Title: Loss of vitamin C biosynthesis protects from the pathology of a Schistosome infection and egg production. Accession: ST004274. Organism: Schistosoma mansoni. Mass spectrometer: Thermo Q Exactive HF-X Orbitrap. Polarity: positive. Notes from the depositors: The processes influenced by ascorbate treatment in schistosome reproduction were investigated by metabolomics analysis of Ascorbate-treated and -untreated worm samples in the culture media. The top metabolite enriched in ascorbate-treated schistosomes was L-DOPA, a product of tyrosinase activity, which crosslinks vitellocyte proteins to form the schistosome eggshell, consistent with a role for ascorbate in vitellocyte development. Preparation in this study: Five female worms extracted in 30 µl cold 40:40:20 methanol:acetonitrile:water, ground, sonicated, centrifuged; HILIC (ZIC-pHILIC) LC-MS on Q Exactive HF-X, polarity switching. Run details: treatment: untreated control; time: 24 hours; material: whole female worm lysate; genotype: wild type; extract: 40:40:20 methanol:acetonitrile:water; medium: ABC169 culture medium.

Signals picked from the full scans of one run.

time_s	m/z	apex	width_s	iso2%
567	354.284	6.1e4	11	-
567	72.044	6.1e4	26	-
568	156.073	3.0e5	13	-
568	156.040	1.8e5	24	-
568	875.702	1.3e5	11	-
568	362.155	9.2e4	11	-
568	239.148	8.0e4	21	-
568	380.194	6.2e4	7	-
568	108.044	5.6e4	14	-
569	476.197	9.9e4	16	-
569	236.148	6.1e4	16	-
570	178.992	1.6e5	7	-
570	367.065	1.3e5	13	-
570	127.050	7.1e4	20	-
570	471.217	6.9e4	10	-
570	875.967	5.4e4	11	-
570	141.066	4.7e4	14	-
571	374.154	4.5e5	28	-
571	376.170	3.4e5	9	-
571	93.044	2.5e5	37	-
571	395.121	1.9e5	10	-
571	82.065	9.9e4	30	-
571	166.050	8.3e4	26	-
571	198.123	6.8e4	24	-
571	213.094	6.5e4	13	-
571	369.060	6.2e4	10	-
571	121.064	5.8e4	9	-
571	179.048	5.4e4	8	-
571	87.055	4.9e4	16	-
572	330.072	1.9e5	37	-
572	272.017	1.3e5	84	-
572	194.966	7.6e4	10	-
572	202.180	7.5e4	31	-
574	111.074	2.6e5	38	-
574	124.039	1.2e5	31	-
574	118.089	8.6e4	7	-
574	202.107	8.1e4	25	-
574	142.086	7.3e4	17	-
574	386.129	6.8e4	15	-
574	875.610	5.2e4	16	-
574	134.117	5.0e4	7	-
575	194.084	1.2e5	6	-
575	213.123	8.8e4	32	-
575	183.061	7.9e4	20	-
575	373.228	7.5e4	18	-
575	186.076	7.2e4	23	-
576	157.080	1.5e6	37	-
576	375.158	8.7e4	18	-
576	178.058	7.6e4	20	-
576	140.107	5.2e4	15	-
577	152.056	1.3e6	6	-
577	79.990	2.0e5	210	-
577	109.028	1.7e5	10	-
577	156.065	1.1e5	22	-
577	408.027	9.9e4	17	-
577	156.089	9.6e4	28	-
577	605.016	5.2e4	9	-
577	424.001	4.6e4	13	-
578	386.046	6.3e5	10	-
578	589.041	2.0e5	13	-
578	951.156	1.0e5	11	-
578	699.253	8.1e4	9	-
578	235.079	7.5e4	18	-
578	554.076	6.5e4	6	-
578	156.091	5.5e4	22	-
578	360.139	5.1e4	9	-
578	158.154	5.0e4	14	-
578	170.096	4.7e4	9	-
579	405.008	1.9e6	11	-
579	127.039	1.4e6	9	-
579	225.015	8.7e5	11	-
579	201.983	3.4e5	11	-
579	584.087	3.2e5	14	-
579	243.026	2.7e5	13	-
579	426.990	2.5e5	14	-
579	422.034	2.5e5	13	-
579	584.263	1.8e5	17	-
579	320.974	1.7e5	14	-
579	292.636	1.5e5	13	-
579	611.023	1.2e5	11	-
579	193.001	1.1e5	40	-
579	576.080	7.5e4	5	-
579	269.107	4.1e4	9	-
581	283.018	8.7e5	11	-
581	98.984	8.1e5	10	-
581	538.125	7.8e5	11	10
581	278.063	5.9e5	11	-
581	207.005	4.7e5	9	-
581	261.036	3.7e5	11	-
581	97.028	3.4e5	11	-
581	298.992	2.5e5	10	-
581	402.019	1.9e5	14	-
581	560.107	1.8e5	13	-
581	140.010	1.5e5	16	-
581	158.081	1.4e5	68	-
581	156.041	1.3e5	21	-
581	346.046	8.5e4	32	-
581	442.964	8.2e4	10	-
581	626.997	5.9e4	14	-
582	305.000	1.8e5	11	-
582	360.995	7.7e4	6	-
582	149.071	6.6e4	13	-
583	82.052	1.2e5	46	-
583	431.084	1.0e5	24	-
583	107.060	6.7e4	29	-
583	772.270	4.1e4	9	-
583	154.044	4.1e4	7	-
584	250.050	7.8e5	37	-
584	128.953	1.1e5	17	-
584	362.166	9.3e4	6	-
584	151.096	8.3e4	8	-
584	189.073	8.2e4	36	-
584	113.090	5.8e4	14	-
584	152.070	5.3e4	5	-
585	234.076	1.0e6	37	-
585	91.054	4.2e5	90	-
585	144.927	1.5e5	8	-
585	950.594	1.2e5	9	-
585	78.956	1.2e5	55	-
585	405.198	1.1e5	37	-
585	81.070	1.1e5	28	-
585	369.121	9.9e4	41	-
585	126.102	9.0e4	11	-
585	172.115	8.3e4	32	-
585	673.274	7.2e4	8	-
586	212.088	1.7e5	11	-
586	114.073	1.1e5	9	-
586	348.139	9.1e4	29	-
586	190.107	7.9e4	23	-
586	421.172	7.5e4	8	-
586	94.065	4.5e4	10	-
587	248.058	1.1e5	22	-
587	160.901	7.6e4	8	-
587	391.145	7.2e4	16	-
587	322.076	6.6e4	14	-
587	148.096	5.3e4	11	-
589	89.071	1.3e5	135	-
589	212.164	8.7e4	10	-
589	112.075	8.5e4	13	-
589	962.766	7.5e4	11	-
589	429.039	5.2e4	8	-
590	248.009	3.3e5	9	-
590	213.093	1.0e5	6	-
590	215.094	9.7e4	8	-
590	108.044	6.5e4	8	-
591	277.102	4.7e5	8	-
591	212.138	4.0e5	30	-
591	950.706	2.0e5	10	-
591	994.731	1.6e5	15	-
591	573.934	1.3e5	23	-
591	297.082	6.1e4	9	-
592	551.965	2.3e5	16	-
592	320.108	1.6e5	8	-
592	187.126	1.5e5	129	-
592	159.112	1.4e5	99	-
592	156.072	9.1e4	13	-
592	111.044	8.3e4	45	-
592	209.153	5.5e4	18	-
593	175.144	9.4e5	18	-
593	212.089	4.3e5	11	-
593	212.152	2.6e5	18	-
593	228.195	1.6e5	17	-
593	150.058	1.6e5	57	-
593	96.063	1.4e5	37	-
593	567.941	1.2e5	9	-
593	195.122	1.2e5	68	-
593	313.175	1.2e5	36	-
593	567.968	1.1e5	14	-
593	212.083	1.0e5	16	-
593	589.908	9.2e4	21	-
593	594.681	9.1e4	13	-
593	212.076	8.2e4	17	-
593	167.081	7.4e4	14	-
594	214.090	1.4e6	19	-
594	212.089	4.0e5	18	-
594	113.107	1.3e5	41	-
594	810.598	9.3e4	11	-
594	199.107	9.1e4	42	-
595	627.198	3.7e5	11	-
595	222.054	3.5e5	15	-
595	627.947	3.1e5	17	-
595	166.051	2.1e5	14	-
595	963.271	2.0e5	6	-
595	782.568	1.1e5	40	-
595	239.138	7.7e4	26	-
595	202.180	7.0e4	10	-
597	263.087	6.4e5	10	-
597	199.038	3.6e5	13	-
597	212.039	2.3e5	10	-
597	213.093	1.5e5	14	-
597	591.980	1.4e5	11	-
597	830.247	1.3e5	8	-
597	124.025	1.0e5	13	-
597	139.018	1.0e5	11	-
597	257.149	9.6e4	63	-
597	508.039	8.7e4	9	-
597	604.353	5.7e4	9	-
598	551.953	1.3e6	14	11
598	586.974	8.2e5	10	-
598	589.008	5.0e5	14	21
598	140.001	4.6e5	13	-
598	567.927	4.5e5	15	-
598	225.384	2.1e5	15	-
598	508.214	2.1e5	14	-
598	184.073	2.1e5	16	-
598	525.028	1.9e5	10	-
598	507.786	1.7e5	15	-
598	628.001	1.6e5	11	-
598	310.200	1.5e5	31	-
598	951.047	1.4e5	8	-
598	102.034	1.2e5	19	-
598	127.000	1.2e5	9	-
598	611.975	1.1e5	15	-
598	533.998	1.0e5	9	-
598	698.253	1.0e5	41	-
599	1014.996	9.7e5	9	8
599	1036.966	7.1e5	9	24
599	348.069	3.0e5	15	-
599	156.073	3.0e5	17	-
599	507.793	2.2e5	8	-
599	126.999	2.0e5	13	-
599	963.464	1.9e5	8	-
599	601.950	1.6e5	7	-
599	372.100	1.5e5	24	-
599	560.924	1.5e5	7	-
599	213.094	1.3e5	7	-
599	994.838	1.2e5	8	-
599	950.822	1.1e5	10	-
599	164.066	8.1e4	10	-
599	87.055	6.9e4	8	-
600	293.097	7.7e5	13	-
600	545.958	7.4e5	18	8
600	377.129	7.2e5	13	-
600	546.997	3.0e5	13	-
600	183.061	3.0e5	15	-
600	410.024	2.8e5	11	-
600	306.092	2.3e5	10	-
600	206.991	1.9e5	13	-
600	154.005	1.8e5	14	-
600	563.921	1.8e5	8	-
600	94.045	1.8e5	7	-
600	199.180	1.5e5	18	-
600	208.990	1.4e5	8	-
600	414.320	1.3e5	77	-
600	204.086	1.3e5	19	-
600	423.181	1.3e5	8	-
600	196.003	1.2e5	15	-
600	207.017	1.1e5	34	-
600	89.079	1.1e5	76	-
600	284.221	8.6e4	18	-
600	134.044	8.6e4	9	-
600	649.930	8.4e4	19	-
600	951.376	8.0e4	9	-
600	479.260	7.1e4	18	-
600	155.154	6.8e4	22	-
600	77.878	6.3e4	13	-
600	269.107	6.2e4	7	-
601	206.077	3.7e5	16	-
601	950.933	2.4e5	10	-
601	193.133	1.1e5	21	-
601	168.068	1.1e5	25	-
601	365.206	1.1e5	18	-
602	346.331	2.0e5	77	-
602	204.994	1.9e5	19	-
602	194.154	1.2e5	34	-
602	212.078	1.1e5	14	-
602	271.053	9.6e4	9	-
603	249.071	1.1e6	11	-
603	744.080	4.7e5	14	-
603	212.037	2.9e5	15	-
603	194.084	2.3e5	24	-
603	671.072	1.2e5	14	-
603	195.977	1.1e5	8	-
603	101.071	1.1e5	16	-
603	239.148	1.1e5	25	-
603	215.094	1.1e5	5	-
603	118.065	1.1e5	19	-
605	613.157	2.6e6	13	5
605	76.076	1.9e6	17	-
605	405.008	1.1e6	11	-
605	422.034	6.4e5	11	-
605	669.077	2.9e5	15	-
605	307.082	2.7e5	9	-
605	270.147	1.7e5	29	-
605	363.113	1.5e5	14	-
605	225.385	1.4e5	13	-
605	813.145	1.4e5	16	-
605	333.168	9.9e4	21	-
605	105.074	7.9e4	13	-
605	567.941	7.8e4	10	-
605	116.047	7.4e4	36	-
605	140.106	5.3e4	14	-
606	309.165	3.8e5	18	-
606	426.990	3.2e5	10	-
606	157.073	2.2e5	18	-
606	126.102	1.4e5	17	-
606	247.093	1.2e5	16	-
606	157.097	9.1e4	14	-
606	830.547	6.4e4	8	-
607	239.105	1.0e6	5	-
607	635.139	2.1e5	13	-
607	442.964	9.0e4	6	-
607	132.076	7.2e4	13	-
608	97.028	1.7e5	12	-
608	471.216	1.5e5	18	-
608	238.037	1.4e5	13	-
608	405.198	9.0e4	15	-
608	431.084	7.2e4	17	-
609	556.136	2.9e5	12	-
609	96.063	1.6e5	15	-
609	399.143	1.2e5	17	-
609	448.972	8.3e4	6	-
609	198.123	7.9e4	13	-
609	117.102	7.3e4	17	-
609	82.065	6.0e4	13	-
609	110.050	5.7e4	14	-
610	157.080	1.5e6	20	-
610	156.041	1.7e5	9	-
610	98.060	1.5e5	12	-
610	330.072	1.1e5	74	-
610	120.080	8.3e4	20	-
610	391.283	7.9e4	9	-
610	160.901	7.5e4	13	-
610	81.070	6.7e4	29	-
612	172.116	8.9e4	20	-
612	156.087	7.3e4	13	-
612	145.097	6.9e4	14	-
613	206.151	4.7e5	16	-
613	819.043	2.6e5	12	-
613	910.051	2.1e5	6	-
613	152.056	2.0e5	13	-
613	252.143	1.3e5	25	-
613	118.064	9.1e4	15	-
614	112.087	2.0e6	23	-
614	444.030	1.7e6	10	-
614	234.076	9.5e5	18	-
614	466.012	2.0e5	12	-
614	213.159	1.3e5	38	-
614	125.107	1.3e5	34	-
614	426.006	9.2e4	8	-
614	213.123	7.6e4	36	-
614	331.043	7.4e4	22	-
614	202.107	7.1e4	14	-
615	404.023	5.5e5	12	-
615	590.087	4.7e5	12	-
615	1023.679	9.2e4	7	-
615	634.052	7.6e4	8	-
615	251.054	6.6e4	8	-
615	252.048	6.2e4	12	-
616	128.953	1.9e5	15	-
616	144.927	1.7e5	16	-
616	164.128	1.3e5	25	-
616	909.825	1.3e5	10	-
616	82.052	1.1e5	20	-
616	92.070	1.1e5	12	-
616	72.044	7.3e4	6	-
616	137.065	7.0e4	12	-
616	87.055	6.4e4	15	-
616	173.092	6.2e4	13	-
617	819.244	2.2e5	8	-
617	246.937	9.0e4	13	-
617	821.339	8.5e4	10	-
617	156.066	6.7e4	9	-
617	612.068	6.6e4	7	-
617	143.081	6.5e4	24	-
617	950.937	6.1e4	7	-
618	819.142	2.0e5	12	-
618	818.943	1.4e5	21	-
618	295.093	9.2e4	14	-
618	189.073	7.4e4	14	-
620	818.840	1.6e5	7	-
620	230.963	1.1e5	10	-
620	745.136	9.2e4	10	-
620	190.049	6.5e4	7	-
621	124.039	1.2e5	51	-
621	205.154	9.8e4	8	-
621	699.252	6.3e4	8	-
622	744.860	2.3e5	17	-
622	744.677	2.0e5	13	-
622	744.403	1.5e5	9	-
622	744.494	1.3e5	18	-
622	818.744	1.2e5	8	-
622	442.145	7.4e4	10	-
622	168.068	6.2e4	14	-
622	204.147	5.9e4	7	-
623	277.102	1.7e6	10	-
623	294.100	2.4e5	14	-
623	744.583	1.3e5	11	-
623	467.994	9.3e4	6	-
623	269.106	5.2e4	12	-
624	259.092	4.7e5	11	-
624	204.026	1.2e5	13	-
624	328.930	1.1e5	7	-
624	185.092	8.9e4	22	-
624	366.886	5.9e4	8	-
624	112.075	5.5e4	9	-
625	208.982	4.6e5	7	-
625	299.084	1.7e5	7	-
625	212.037	1.2e5	16	-
625	430.087	1.0e5	20	-
